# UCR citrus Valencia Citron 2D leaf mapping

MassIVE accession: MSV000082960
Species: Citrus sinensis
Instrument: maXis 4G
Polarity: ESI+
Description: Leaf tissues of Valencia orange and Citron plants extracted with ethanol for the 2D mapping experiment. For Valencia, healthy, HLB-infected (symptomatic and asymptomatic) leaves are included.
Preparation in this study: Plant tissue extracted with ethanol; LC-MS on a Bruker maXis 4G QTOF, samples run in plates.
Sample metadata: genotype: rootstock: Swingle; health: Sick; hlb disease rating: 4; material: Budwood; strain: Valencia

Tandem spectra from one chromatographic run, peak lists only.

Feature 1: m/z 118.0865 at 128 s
**over 60%** 118.0864
**5 to 25%** 89.2326

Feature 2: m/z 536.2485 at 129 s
**over 60%** 536.2516, 163.0415
**25 to 60%** 223.0972, 207.0677, 177.0543, 147.0435, 121.0283
**5 to 25%** 367.1397, 325.1048, 287.1483

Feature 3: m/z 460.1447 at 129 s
**over 60%** 177.0537
**25 to 60%** 457.1660, 444.1953, 415.1822, 373.1823, 159.0309, 145.0575, 138.0910
**5 to 25%** 195.0694, 121.0575

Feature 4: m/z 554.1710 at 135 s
**over 60%** 209.0799
**25 to 60%** 223.0610, 121.0304
**5 to 25%** 373.1275, 207.0670, 205.0913, 181.0856, 177.0589, 164.0390, 149.0605

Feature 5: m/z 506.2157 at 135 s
**over 60%** 205.1247, 177.0561
**25 to 60%** 453.1748, 347.0804, 223.1293, 207.0658, 206.1228, 175.0397, 147.0432, 121.0647

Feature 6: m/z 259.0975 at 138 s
**over 60%** 259.0985
**5 to 25%** 244.0722, 229.0495, 227.0718, 212.0639, 211.0530, 205.0536, 201.0602, 190.0633, 175.0968

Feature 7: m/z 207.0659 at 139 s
**over 60%** 207.0678, 147.0441, 119.0491
**25 to 60%** 175.0370
**5 to 25%** 192.0425, 174.9798, 157.0426, 143.9948, 91.0514, 84.9597

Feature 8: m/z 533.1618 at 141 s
**over 60%** 533.1566
**25 to 60%** 531.1479, 530.2379, 177.0536, 163.0375
**5 to 25%** 519.5131, 259.0960, 223.1014, 137.0582, 112.1161

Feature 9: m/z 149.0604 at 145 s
**over 60%** 149.0608
**5 to 25%** 146.0323, 130.0086, 122.0241, 119.0377, 116.9909, 105.0267

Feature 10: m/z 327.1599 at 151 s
**over 60%** 327.1623
**5 to 25%** 285.1115, 277.0757, 271.1021, 184.0812, 163.0677, 149.0622, 133.0665, 131.0518, 119.8684

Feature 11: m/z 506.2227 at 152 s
**over 60%** 223.0971
**25 to 60%** 385.1504
**5 to 25%** 425.1394, 386.1550, 281.0764, 260.1270, 242.1188, 224.0987, 188.0695, 121.0283

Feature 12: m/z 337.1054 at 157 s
**over 60%** 337.1037
**5 to 25%** 327.1439, 239.9817, 177.0547, 136.0720
**up to 5%** 318.1763, 300.0695, 189.0380, 156.9920, 146.0582

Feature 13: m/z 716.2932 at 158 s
**over 60%** 716.2892, 207.0621
**25 to 60%** 369.1179, 175.0394, 121.0627
**5 to 25%** 668.2734, 519.2042, 341.0475, 205.0472, 167.0683

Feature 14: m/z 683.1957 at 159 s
**over 60%** 683.1962
**5 to 25%** 557.1671, 374.1362, 355.1201, 352.1445, 351.1463, 207.0642, 178.0558, 177.0564, 167.0672

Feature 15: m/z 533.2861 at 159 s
**over 60%** 207.0659
**25 to 60%** 533.2878
**5 to 25%** 369.1180, 309.1107, 177.0538, 175.0758, 175.0412, 160.0741, 147.0444, 121.0295

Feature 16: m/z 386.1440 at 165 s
**over 60%** 120.0444
**25 to 60%** 282.0958
**5 to 25%** 264.0806, 207.0681, 138.0587, 126.9400, 87.8692
**up to 5%** 386.1442, 295.0892, 280.0082

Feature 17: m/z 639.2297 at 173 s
**over 60%** 219.1019
**5 to 25%** 237.1118, 220.1063, 201.0908, 189.0924
**up to 5%** 331.0785

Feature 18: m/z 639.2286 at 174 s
**over 60%** 219.1017
**25 to 60%** 237.1131
**5 to 25%** 238.1143, 220.1061, 189.0903, 177.0589
**up to 5%** 333.0955, 203.1080, 201.0885

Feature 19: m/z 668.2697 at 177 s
**over 60%** 668.2705
**25 to 60%** 337.1066
**5 to 25%** 355.1152, 325.1044, 305.0840, 277.0819, 201.0567, 177.0535, 152.1080, 137.0589

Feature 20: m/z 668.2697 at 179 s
**over 60%** 668.2773, 355.1177, 337.1090, 177.0558, 137.0607
**25 to 60%** 622.0297, 307.1022, 305.0909, 273.0790, 201.0520

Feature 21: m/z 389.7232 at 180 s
**over 60%** 389.7245
**5 to 25%** 375.7284, 354.7113, 354.2068, 340.2096, 254.1635, 159.0901, 130.0627, 86.0974
**up to 5%** 251.1490

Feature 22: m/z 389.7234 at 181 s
**over 60%** 389.7187
**25 to 60%** 375.7150
**5 to 25%** 375.7616, 354.2090, 340.2056, 291.0428, 231.0719, 205.2587, 159.0892, 86.0981

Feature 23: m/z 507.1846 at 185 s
**over 60%** 177.0550
**25 to 60%** 127.0413
**5 to 25%** 337.1089, 281.0810, 257.2095, 219.1040, 201.0931, 178.0573, 173.0946, 169.0497

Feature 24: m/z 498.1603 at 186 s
**over 60%** 166.0497
**25 to 60%** 337.1067, 305.0825, 250.1073, 201.0561
**5 to 25%** 355.1142, 159.0290, 137.0618, 127.0377, 121.0292

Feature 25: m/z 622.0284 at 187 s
**over 60%** 622.0288
**5 to 25%** 619.2116, 540.0112, 318.0977, 317.0683, 207.0683, 177.0568, 85.0292
**up to 5%** 557.9984, 263.0677

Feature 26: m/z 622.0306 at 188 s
**over 60%** 622.0283
**25 to 60%** 317.0659
**5 to 25%** 331.9615, 317.1085, 316.9494, 207.0660, 191.0760, 177.0525, 153.0163, 129.0546

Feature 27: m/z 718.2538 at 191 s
**over 60%** 387.1455, 191.0726
**25 to 60%** 209.0817
**5 to 25%** 417.1522, 388.1494, 192.0725, 177.0580, 167.0714, 151.0380, 137.0595

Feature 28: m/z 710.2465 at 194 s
**over 60%** 530.1657, 500.1602, 468.1326, 153.0570
**25 to 60%** 501.1626, 353.1053, 321.0755, 293.0798, 177.0546
**5 to 25%** 207.0643

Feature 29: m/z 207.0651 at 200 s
**over 60%** 207.0678, 175.0403
**25 to 60%** 149.0253
**5 to 25%** 185.0210, 179.0652, 177.0522, 157.0390, 133.0250, 119.0472, 91.0539

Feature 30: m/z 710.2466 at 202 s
**over 60%** 530.1695, 500.1548, 153.0541
**25 to 60%** 468.1312, 353.1022
**5 to 25%** 512.1629, 501.1612, 469.1395, 263.0657, 177.0556

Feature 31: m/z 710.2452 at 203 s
**over 60%** 530.1658, 500.1578
**25 to 60%** 531.1648, 468.1299, 153.0547
**5 to 25%** 501.1583, 353.1051, 345.1068, 323.0998, 293.0805

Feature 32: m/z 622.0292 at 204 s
**over 60%** 622.0267
**25 to 60%** 207.0645
**5 to 25%** 620.3207, 475.9894, 438.2556, 393.9679, 290.9215, 206.8308, 177.0539, 165.0225

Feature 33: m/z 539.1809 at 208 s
**over 60%** 121.0284
**25 to 60%** 539.1812
**5 to 25%** 498.4937, 377.1189, 324.0614, 309.0576, 207.0665, 189.0910, 175.0413, 122.0303

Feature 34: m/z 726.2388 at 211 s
**over 60%** 353.1023
**25 to 60%** 579.1836, 365.0941
**5 to 25%** 580.1597, 383.1132, 321.0712, 291.0649, 265.0855, 195.0712, 177.0574

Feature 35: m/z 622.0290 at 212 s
**over 60%** 622.0289
**5 to 25%** 575.4009, 517.1644, 455.9842, 355.1136, 337.1098, 325.1095, 309.9538, 207.0643, 201.0551

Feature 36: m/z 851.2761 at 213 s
**over 60%** 353.1037
**25 to 60%** 385.1280, 367.1175, 355.1199, 305.1011, 167.0719
**5 to 25%** 641.1851, 547.1846, 515.1592, 153.0546

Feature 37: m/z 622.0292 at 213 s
**over 60%** 622.0321
**5 to 25%** 558.0064, 540.0464, 540.0029, 433.9911, 356.1220, 337.0646, 207.0580
**up to 5%** 506.1518, 223.0958

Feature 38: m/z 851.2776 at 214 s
**over 60%** 353.1040
**25 to 60%** 515.1573, 367.1230, 355.1204, 354.1039
**5 to 25%** 641.1996, 385.1344, 335.0977, 294.0878, 287.0839

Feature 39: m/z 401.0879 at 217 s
**over 60%** 105.0338
**5 to 25%** 401.0935, 399.2118, 325.0653, 223.0654, 199.0735, 190.0963, 147.0469, 121.0282, 105.0006

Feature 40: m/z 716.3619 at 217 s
**over 60%** 716.3626
**5 to 25%** 698.3569, 688.3671, 454.2684, 369.1808, 185.0916
**up to 5%** 714.3731, 629.3205, 272.1270, 254.1123

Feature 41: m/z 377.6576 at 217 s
**over 60%** 377.6616
**5 to 25%** 368.6505, 354.1470, 353.6531, 340.0474, 321.1185, 290.3573, 260.1228, 156.8043, 149.0619

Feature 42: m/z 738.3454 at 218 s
**over 60%** 738.3477
**25 to 60%** 207.0675
**5 to 25%** 736.3650, 720.3209, 337.1099, 325.1123, 307.0922, 280.1447, 205.0518, 175.0413

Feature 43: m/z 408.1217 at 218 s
**over 60%** 408.1231
**5 to 25%** 324.0679, 305.0990, 221.0403, 204.0366, 203.0258, 159.0242
**up to 5%** 219.0204, 160.0054, 152.0159

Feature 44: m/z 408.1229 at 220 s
**over 60%** 408.1234
**5 to 25%** 324.0617, 221.0369, 177.9973
**up to 5%** 362.1090, 325.0652, 285.0310, 262.0882, 203.0266, 163.0545

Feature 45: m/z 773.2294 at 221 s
**over 60%** 309.0977, 163.0401
**5 to 25%** 345.0975, 310.1028, 303.0853, 291.0866, 273.0768, 164.0460
**up to 5%** 229.0818, 191.0693

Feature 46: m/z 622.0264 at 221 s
**over 60%** 622.0273
**5 to 25%** 540.0074, 475.9937, 406.8746, 399.0757, 245.9363, 204.9795, 125.9908
**up to 5%** 351.9643, 206.0007

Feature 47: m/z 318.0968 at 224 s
**over 60%** 318.0999, 303.0718
**25 to 60%** 304.0783, 288.0518
**5 to 25%** 270.0580, 253.0140, 246.0419, 242.0485, 218.9598, 150.0621

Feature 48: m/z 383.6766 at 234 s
**over 60%** 383.6770
**5 to 25%** 374.6739, 368.6738
**up to 5%** 376.6857, 375.6710, 375.1731, 369.6760, 354.6737, 326.1588, 232.0988

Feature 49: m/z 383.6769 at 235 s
**over 60%** 383.6775
**5 to 25%** 376.6873, 375.1733, 374.6744
**up to 5%** 369.6811, 369.1799, 368.6671, 361.1693, 360.6742, 313.1333

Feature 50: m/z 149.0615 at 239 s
**over 60%** 149.0597
**25 to 60%** 132.0050
**5 to 25%** 140.9252, 131.9309, 130.0054, 128.0134, 125.0081, 106.0368, 97.0035, 91.0558

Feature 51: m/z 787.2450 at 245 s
**over 60%** 323.1128
**25 to 60%** 177.0560
**5 to 25%** 324.1185, 305.1005, 287.0941, 178.0609
**up to 5%** 625.1866, 325.1107, 145.0298

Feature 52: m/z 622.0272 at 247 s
**over 60%** 622.0272
**5 to 25%** 398.9655, 147.0478
**up to 5%** 557.9958, 537.1309, 526.5135, 408.9966, 393.9691, 287.9381, 207.0724

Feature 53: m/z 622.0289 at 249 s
**over 60%** 622.0311
**5 to 25%** 558.0167, 540.0085, 500.7921, 353.9724, 351.9521, 309.9496, 287.9463, 272.1037, 127.0461

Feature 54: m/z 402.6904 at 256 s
**over 60%** 402.6895
**5 to 25%** 130.0644
**up to 5%** 393.6690, 389.6983, 388.6981, 339.1448, 225.1052, 223.0991, 170.0611, 135.0030

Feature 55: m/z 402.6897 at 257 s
**over 60%** 402.6920
**5 to 25%** 388.8309, 379.9557, 338.6648, 327.1372, 250.1247, 177.0546
**up to 5%** 331.0508, 209.0753, 153.0541

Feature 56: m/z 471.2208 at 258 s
**over 60%** 471.2177
**5 to 25%** 397.2331, 267.1230, 227.0913, 177.0566
**up to 5%** 273.0707, 245.1354, 217.0402, 177.0336, 145.0337

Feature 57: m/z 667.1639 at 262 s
**over 60%** 177.0547
**5 to 25%** 178.0592, 145.0302
**up to 5%** 117.0321

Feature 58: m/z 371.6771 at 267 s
**over 60%** 371.6796
**5 to 25%** 349.6599, 340.6588
**up to 5%** 353.6556, 350.1646, 341.1640, 329.6570, 328.1533, 299.1323, 279.1273

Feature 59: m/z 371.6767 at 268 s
**over 60%** 371.6756
**5 to 25%** 362.6706, 350.1575, 349.6640, 335.6692, 327.6543, 299.1342, 231.1049, 177.0564
**up to 5%** 230.1188

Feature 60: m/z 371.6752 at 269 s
**over 60%** 371.6765, 343.0861
**25 to 60%** 327.6514, 208.0639, 175.0393
**5 to 25%** 358.1068, 357.0994, 288.0547, 207.0695, 177.0550

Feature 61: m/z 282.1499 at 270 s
**over 60%** 282.1524, 131.0512
**25 to 60%** 121.0672
**5 to 25%** 279.2273, 266.0670, 203.1274, 152.1069, 132.0427, 122.0685, 118.0665

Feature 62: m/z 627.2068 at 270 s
**over 60%** 627.2026, 409.1125
**25 to 60%** 396.1058, 395.1030, 173.0237
**5 to 25%** 625.2265, 624.0366, 474.1963, 301.0763, 207.0672

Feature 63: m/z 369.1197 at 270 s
**over 60%** 343.0819
**25 to 60%** 315.0842
**5 to 25%** 358.1055, 357.0988, 327.0527, 313.0719, 299.0525, 285.0444, 207.0634, 178.9984

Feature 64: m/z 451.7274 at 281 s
**over 60%** 451.7260
**5 to 25%** 438.2312, 437.7316, 310.1493, 221.0973
**up to 5%** 443.7474, 402.2108, 316.1706, 305.1646, 305.0933

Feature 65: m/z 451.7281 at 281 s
**over 60%** 451.7260
**5 to 25%** 438.2357, 437.7259, 402.2127, 319.1616, 296.1286
**up to 5%** 299.1205, 229.8281, 225.0942, 211.1052

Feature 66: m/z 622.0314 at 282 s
**over 60%** 622.0320
**5 to 25%** 540.0075, 461.2175, 409.7015, 397.1011, 393.9690, 274.9330, 211.0676, 211.0346, 207.0636

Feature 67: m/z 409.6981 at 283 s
**over 60%** 409.6978
**5 to 25%** 130.0649
**up to 5%** 402.6996, 395.7026, 360.1832, 345.6731, 345.1681, 260.9625, 170.0655, 86.0935

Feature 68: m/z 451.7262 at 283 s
**over 60%** 451.7285
**5 to 25%** 409.6930
**up to 5%** 442.7206, 438.2365, 437.7263, 403.2057, 402.6996, 381.6894, 345.6673, 248.9899

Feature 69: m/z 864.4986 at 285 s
**over 60%** 864.5003
**5 to 25%** 620.3773, 581.3148, 521.3086, 450.2597, 422.2755, 337.1867, 245.1259, 240.1356, 217.1317

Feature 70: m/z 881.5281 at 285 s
**over 60%** 865.5076, 864.4924
**5 to 25%** 858.4529, 765.4296, 620.3785, 581.3115, 521.3104, 450.2708, 337.1897, 266.1487

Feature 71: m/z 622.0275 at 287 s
**over 60%** 622.0273
**5 to 25%** 579.6999, 561.0460, 558.0298, 540.0100, 415.9755, 331.9544, 227.9326, 170.0561, 121.0306

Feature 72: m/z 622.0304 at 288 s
**over 60%** 622.0298
**5 to 25%** 365.1279, 351.9521, 337.1019, 285.9514, 274.9338, 245.9339, 229.9188, 145.0332, 83.0208

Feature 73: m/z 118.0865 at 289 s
**over 60%** 118.0871
**5 to 25%** 118.1177

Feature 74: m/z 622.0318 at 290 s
**over 60%** 622.0273
**5 to 25%** 516.2260, 395.1078, 393.9750, 351.9563, 311.9489, 310.0102, 291.0645, 267.9417, 184.9404

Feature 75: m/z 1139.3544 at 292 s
**over 60%** 395.1110
**25 to 60%** 767.2334
**5 to 25%** 768.2361, 396.1157

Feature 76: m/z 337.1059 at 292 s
**over 60%** 337.1048
**5 to 25%** 294.1080, 291.0948, 285.0992, 282.1635, 282.1006, 249.1380, 198.0797, 142.0197, 95.0503

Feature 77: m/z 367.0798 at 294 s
**over 60%** 367.0818
**5 to 25%** 365.1364, 365.1022
**up to 5%** 353.1020, 347.0418, 342.9681, 321.0701, 177.0532, 163.0417, 154.9384

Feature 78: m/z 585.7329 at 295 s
**over 60%** 585.7291
**5 to 25%** 575.9755, 574.9514, 555.2321, 536.7155, 493.1981, 471.6903, 289.1064, 257.0837, 86.0958

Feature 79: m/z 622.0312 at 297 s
**over 60%** 622.0295
**5 to 25%** 540.0012, 455.9894, 393.9684, 337.1066, 331.9507, 267.9383, 205.0919, 151.0376, 121.0303

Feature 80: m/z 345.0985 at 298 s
**over 60%** 345.0935
**5 to 25%** 343.1147, 312.0601, 301.0656, 301.0018, 296.9833, 284.0703, 269.0426, 163.0770, 148.0511

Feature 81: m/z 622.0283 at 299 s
**over 60%** 622.0300
**5 to 25%** 573.5309, 540.9997, 540.0079, 365.1391, 352.9448, 351.1058, 305.2878, 289.9456, 267.9760

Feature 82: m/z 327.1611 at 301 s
**over 60%** 327.1643
**25 to 60%** 239.0712
**5 to 25%** 303.0456, 297.1123, 285.1037, 271.0932, 240.0751, 211.0774, 201.0848, 157.0454

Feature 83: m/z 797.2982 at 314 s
**over 60%** 395.1691
**5 to 25%** 425.1220, 396.1721, 395.0742

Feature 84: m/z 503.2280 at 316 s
**over 60%** 503.2284
**25 to 60%** 459.2382, 441.2251, 383.1801, 227.1179, 161.0571
**5 to 25%** 427.2062, 211.1063, 175.0760, 133.0677

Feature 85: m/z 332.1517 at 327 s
**over 60%** 149.0594
**5 to 25%** 316.0905, 311.0662, 299.0807, 288.0855, 279.2244, 249.0770, 226.9666, 187.1353, 121.0233

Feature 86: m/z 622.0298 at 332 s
**over 60%** 622.0319
**5 to 25%** 620.3314, 540.0095, 460.8615, 434.1528, 388.7317, 281.1253, 267.9190, 234.9289, 85.0326

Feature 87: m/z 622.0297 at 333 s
**over 60%** 622.0286
**5 to 25%** 619.3268, 572.0086, 531.8511, 393.9585, 227.9197
**up to 5%** 594.9099, 296.8834, 249.1516, 187.0903

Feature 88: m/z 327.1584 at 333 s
**over 60%** 297.1056, 271.0958, 259.9573, 255.0648, 239.0728, 227.1917, 217.0429, 214.0651, 203.0397, 194.1060

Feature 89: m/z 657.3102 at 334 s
**over 60%** 657.3097
**5 to 25%** 453.2129, 414.1812, 413.1767
**up to 5%** 634.0421, 518.6720, 455.2169, 373.1808, 337.1030, 187.0965

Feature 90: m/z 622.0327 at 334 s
**over 60%** 622.0294
**5 to 25%** 619.3196, 579.0662, 540.0137, 353.9585, 338.1272, 295.0932, 288.9270, 245.9276
**up to 5%** 289.0083

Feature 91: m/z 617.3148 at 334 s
**over 60%** 617.3082
**25 to 60%** 227.1340, 187.0961
**5 to 25%** 603.5250, 569.9435, 373.1828, 337.1104, 245.1081, 169.0885, 111.0398

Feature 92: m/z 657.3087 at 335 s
**over 60%** 657.3086
**5 to 25%** 453.2093, 413.1760
**up to 5%** 454.2046, 414.1804, 337.1113, 246.1400, 245.1370, 227.0887, 187.0962

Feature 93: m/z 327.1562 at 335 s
**over 60%** 327.1605
**5 to 25%** 298.9169, 297.1080, 285.1023, 280.8954, 271.1099, 265.2602, 196.8984, 183.1021, 93.0481

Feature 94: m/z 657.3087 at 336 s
**over 60%** 657.3116
**5 to 25%** 453.2112, 413.1782, 267.1161, 245.1415, 169.0859
**up to 5%** 454.2139, 339.9812, 337.1054, 258.0084

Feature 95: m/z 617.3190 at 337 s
**over 60%** 617.3245
**25 to 60%** 245.1393, 227.1297, 187.0963
**5 to 25%** 548.8311, 475.9863, 448.9120, 373.1886, 170.0940, 129.0535

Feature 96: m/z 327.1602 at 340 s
**over 60%** 327.1556
**5 to 25%** 297.1116, 293.1553, 285.1162, 279.0801, 272.1024, 255.0673, 242.0472, 241.0815, 130.0259

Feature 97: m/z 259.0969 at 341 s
**over 60%** 259.0946
**25 to 60%** 229.0487
**5 to 25%** 244.0724, 234.9781, 227.0643, 217.0529, 205.0457, 203.0698, 185.0598, 177.0514

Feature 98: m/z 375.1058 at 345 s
**over 60%** 375.1042
**25 to 60%** 373.1241, 360.0812
**5 to 25%** 345.0620, 344.0556, 330.0788, 314.0787, 271.0597, 138.0714, 111.0465

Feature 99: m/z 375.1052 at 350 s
**over 60%** 375.1096
**5 to 25%** 360.0783, 343.0850, 342.0673, 334.0625, 302.0387, 299.0477, 265.0406, 229.1138, 213.0550

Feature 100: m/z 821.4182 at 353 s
**over 60%** 821.4207
**5 to 25%** 754.2317, 674.3169, 497.3064, 335.2502, 255.1138, 199.1536, 123.1203, 109.0243, 91.0395
